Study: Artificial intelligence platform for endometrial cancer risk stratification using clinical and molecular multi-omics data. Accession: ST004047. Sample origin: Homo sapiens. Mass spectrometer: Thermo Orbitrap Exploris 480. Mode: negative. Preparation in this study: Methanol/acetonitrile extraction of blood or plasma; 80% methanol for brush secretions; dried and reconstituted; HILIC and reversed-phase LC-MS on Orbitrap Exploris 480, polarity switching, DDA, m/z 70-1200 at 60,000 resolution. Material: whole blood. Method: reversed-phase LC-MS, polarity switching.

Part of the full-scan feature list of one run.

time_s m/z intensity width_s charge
436 269.176 2.8e6 10 1
436 540.273 1.6e6 3 1
436 425.200 1.2e6 5 -
436 295.154 1.2e6 7 -
436 618.340 1.1e6 3 -
436 469.297 1.0e6 4 -
436 544.304 7.5e5 4 -
436 487.343 1.7e6 5 1
436 239.165 1.4e6 6 1
436 375.183 1.3e6 7 1
436 134.895 1.2e6 6 -
436 387.184 1.1e6 5 -
436 298.127 7.0e5 3 -
436 694.315 6.6e5 3 -
436 470.229 6.2e5 7 -
437 511.302 5.6e6 4 1
437 919.601 5.1e6 4 1
437 83.025 4.2e6 16 -
437 897.620 3.6e6 3 1
437 516.294 3.5e6 4 -
437 612.312 3.3e6 4 1
437 548.232 2.9e6 4 1
437 506.265 2.9e6 5 1
437 445.296 2.1e6 5 1
437 470.288 2.0e6 4 1
437 386.306 1.0e6 4 -
437 112.078 8.5e5 3 -
437 343.212 7.5e5 7 -
437 367.212 7.2e5 7 -
437 546.283 7.1e5 4 -
437 598.296 7.1e5 5 -
438 567.317 4.2e6 5 1
438 179.108 2.0e6 3 -
438 385.205 9.0e5 7 -
438 589.299 9.0e5 5 -
438 551.303 7.7e5 5 -
438 477.192 6.9e5 5 -
438 225.186 4.5e6 4 1
438 430.296 3.3e6 5 1
438 115.076 2.8e6 12 -
